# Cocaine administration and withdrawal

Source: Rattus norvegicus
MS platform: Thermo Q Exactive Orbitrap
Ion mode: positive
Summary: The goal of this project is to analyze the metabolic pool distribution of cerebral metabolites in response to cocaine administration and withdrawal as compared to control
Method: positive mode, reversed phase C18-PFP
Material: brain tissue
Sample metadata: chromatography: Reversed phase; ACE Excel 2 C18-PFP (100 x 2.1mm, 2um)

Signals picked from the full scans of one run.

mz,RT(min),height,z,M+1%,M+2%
488.4,4.46,3.9e4,-,-,-
655.3,4.46,1.4e5,-,-,-
971.0,4.46,4.9e4,1,48,-
479.1,4.46,4.3e4,-,-,-
649.6,4.46,3.9e4,-,-,-
492.5,4.47,5.0e4,-,-,-
188.1,4.47,4.0e4,-,-,-
502.6,4.48,6.0e4,1,52,-
670.0,4.48,1.3e5,-,-,-
95.9,4.48,1.2e5,-,-,-
290.2,4.48,5.7e4,-,-,-
973.1,4.48,5.1e4,1,41,-
508.4,4.48,4.7e4,-,-,-
865.4,4.48,4.5e4,-,-,-
995.4,4.48,4.4e4,1,63,-
843.2,4.48,3.8e4,-,-,-
958.4,4.48,3.6e4,-,-,-
187.0,4.49,9.6e4,-,-,-
944.4,4.49,9.4e4,-,-,-
951.8,4.49,9.0e4,1,92,-
938.6,4.49,8.3e4,1,46,-
955.4,4.49,5.4e4,-,-,-
503.1,4.49,4.4e4,-,-,-
839.8,4.49,4.2e4,1,56,-
959.5,4.49,4.0e4,-,-,-
919.4,4.49,4.0e4,-,-,-
518.1,4.50,1.5e5,1,50,-
944.0,4.50,1.4e5,-,-,-
878.5,4.50,1.1e5,-,-,-
946.2,4.50,1.1e5,1,61,-
933.0,4.50,1.1e5,-,-,-
684.6,4.50,9.6e4,-,-,-
884.1,4.50,8.9e4,1,57,-
815.7,4.50,8.3e4,1,44,-
770.2,4.50,7.2e4,-,-,-
856.8,4.50,6.8e4,-,-,-
811.1,4.50,6.2e4,-,-,-
964.7,4.50,5.9e4,-,-,-
776.0,4.50,5.8e4,1,31,-
882.9,4.50,5.4e4,-,-,-
886.9,4.50,5.3e4,-,-,-
513.8,4.50,4.7e4,-,-,-
869.9,4.50,4.7e4,-,-,-
501.1,4.50,4.4e4,-,-,-
505.0,4.50,4.0e4,-,-,-
891.1,4.50,3.9e4,1,79,-
859.8,4.50,3.8e4,-,-,-
994.9,4.50,3.5e4,-,-,-
685.2,4.50,3.5e4,-,-,-
896.8,4.50,3.3e4,-,-,-
957.3,4.50,3.3e4,-,-,-
529.1,4.51,1.5e5,1,32,-
798.0,4.51,1.4e5,1,24,-
876.6,4.51,1.3e5,1,64,-
886.3,4.51,8.6e4,1,80,-
464.9,4.51,7.9e4,-,-,-
699.3,4.51,6.5e4,-,-,-
883.4,4.51,5.6e4,-,-,-
818.5,4.51,4.9e4,-,-,-
851.2,4.51,4.0e4,-,-,-
789.7,4.51,3.8e4,-,-,-
922.3,4.51,3.8e4,-,-,-
784.0,4.51,3.7e4,-,-,-
516.2,4.51,3.6e4,-,-,-
465.6,4.51,1.3e5,-,-,-
805.4,4.51,1.1e5,1,30,-
798.5,4.51,1.0e5,-,-,-
247.2,4.51,9.4e4,-,-,-
255.2,4.51,7.3e4,-,-,-
884.8,4.51,6.9e4,-,-,-
524.7,4.51,6.2e4,-,-,-
819.7,4.51,5.9e4,-,-,-
906.0,4.51,5.6e4,-,-,-
810.7,4.51,5.6e4,-,-,-
917.0,4.51,5.4e4,-,-,-
512.0,4.51,5.3e4,-,-,-
520.5,4.51,4.9e4,-,-,-
879.8,4.51,4.9e4,-,-,-
693.5,4.51,4.2e4,-,-,-
890.4,4.51,4.1e4,-,-,-
915.4,4.51,4.0e4,-,-,-
834.7,4.51,3.6e4,-,-,-
813.5,4.51,3.3e4,-,-,-
932.1,4.52,4.4e4,-,-,-
531.4,4.52,4.4e4,-,-,-
449.9,4.52,3.6e4,-,-,-
702.4,4.52,3.3e4,1,59,-
540.1,4.53,1.5e5,1,27,30
535.8,4.53,6.9e4,1,55,-
449.6,4.53,6.4e4,1,44,-
527.3,4.53,5.5e4,-,-,-
384.2,4.53,4.2e4,-,-,-
208.2,4.53,1.6e5,-,-,-
210.2,4.53,1.1e5,-,-,-
533.9,4.53,6.3e4,-,-,-
433.4,4.53,5.1e4,1,36,-
231.2,4.53,4.9e4,-,-,-
134.2,4.53,4.2e4,-,-,-
728.8,4.54,8.6e4,-,-,-
546.8,4.54,8.6e4,-,-,-
538.0,4.54,4.9e4,-,-,-
526.9,4.54,3.3e4,-,-,-
322.3,4.55,1.5e5,1,27,12
557.7,4.55,6.0e4,-,-,-
558.7,4.55,5.2e4,-,-,-
144.4,4.55,3.7e4,-,-,-
743.3,4.55,8.5e4,-,-,-
549.1,4.55,4.4e4,-,-,-
544.7,4.55,4.3e4,1,40,-
568.7,4.56,6.8e4,-,-,-
564.5,4.56,6.3e4,1,42,-
560.1,4.56,5.3e4,-,-,-
569.6,4.56,5.1e4,-,-,-
556.1,4.56,4.5e4,-,-,-
315.2,4.56,3.6e4,-,-,-
574.7,4.56,3.3e4,-,-,-
331.0,4.57,1.3e5,-,-,-
314.2,4.57,7.4e4,-,-,-
757.9,4.57,6.4e4,-,-,-
332.0,4.57,5.6e4,-,-,-
560.5,4.57,3.6e4,-,-,-
579.9,4.57,5.6e4,-,-,-
580.6,4.57,5.3e4,-,-,-
900.5,4.57,4.0e4,-,-,-
479.5,4.57,3.7e4,-,-,-
470.9,4.57,3.5e4,-,-,-
595.0,4.58,1.3e5,-,-,-
192.2,4.58,9.9e4,-,-,-
897.6,4.58,8.0e4,1,46,-
902.4,4.58,6.9e4,1,49,-
586.4,4.58,6.1e4,-,-,-
908.1,4.58,5.3e4,1,58,-
904.3,4.58,4.2e4,-,-,-
480.2,4.58,4.0e4,-,-,-
261.2,4.58,3.8e4,-,-,-
910.3,4.58,3.6e4,-,-,-
827.8,4.59,8.9e4,-,-,-
911.1,4.59,8.3e4,1,48,19
822.0,4.59,7.5e4,1,16,-
897.3,4.59,6.9e4,1,52,-
592.9,4.59,5.5e4,1,19,-
907.2,4.59,5.5e4,-,-,-
894.7,4.59,4.7e4,-,-,-
916.2,4.59,4.6e4,1,52,-
900.2,4.59,4.5e4,-,-,-
901.0,4.59,4.3e4,-,-,-
905.5,4.59,3.9e4,-,-,-
926.1,4.59,3.7e4,-,-,-
787.4,4.59,3.6e4,-,-,-
485.2,4.59,3.5e4,-,-,-
829.7,4.59,3.3e4,-,-,-
606.2,4.60,1.4e5,1,40,-
833.2,4.60,7.5e4,-,-,-
602.2,4.60,7.2e4,-,-,-
588.8,4.60,4.6e4,1,43,-
596.4,4.60,4.0e4,-,-,-
497.3,4.60,8.8e4,-,-,-
612.7,4.60,7.2e4,-,-,-
608.5,4.60,6.3e4,1,28,-
816.7,4.60,3.8e4,-,-,-
498.2,4.61,4.9e4,-,-,-
211.2,4.61,4.1e4,-,-,-
628.1,4.62,1.1e5,1,29,-
506.1,4.62,1.0e5,1,38,14
204.9,4.62,8.4e4,-,-,-
619.4,4.62,5.2e4,-,-,-
502.8,4.62,4.9e4,1,34,-
615.1,4.62,3.3e4,-,-,-
515.9,4.63,7.6e4,-,-,-
269.0,4.63,6.1e4,-,-,-
507.9,4.63,4.6e4,1,28,-
634.5,4.63,4.5e4,-,-,-
630.4,4.63,4.2e4,1,61,-
254.2,4.63,1.5e5,-,-,-
639.1,4.63,1.3e5,-,-,-
514.9,4.63,1.2e5,-,-,-
645.8,4.63,6.7e4,1,32,-
520.6,4.63,5.9e4,-,-,-
213.0,4.63,5.5e4,-,-,-
641.7,4.63,5.0e4,-,-,-
339.3,4.63,4.7e4,-,-,-
516.7,4.63,4.3e4,-,-,-
512.3,4.63,4.2e4,-,-,-
268.3,4.63,4.1e4,-,-,-
389.2,4.63,3.5e4,-,-,-
208.0,4.64,1.6e5,-,-,-
523.7,4.64,1.3e5,1,47,-
650.1,4.64,1.0e5,1,29,-
317.3,4.64,5.8e4,-,-,-
191.1,4.64,5.6e4,-,-,-
316.2,4.64,4.7e4,-,-,-
241.1,4.64,4.4e4,-,-,-
529.1,4.64,3.9e4,-,-,-
513.4,4.64,3.6e4,-,-,-
532.6,4.65,1.5e5,-,-,-
661.1,4.65,1.2e5,-,-,-
177.1,4.65,1.1e5,-,-,-
533.6,4.65,1.0e5,1,38,-
656.9,4.65,7.5e4,-,-,-
222.3,4.65,6.4e4,-,-,-
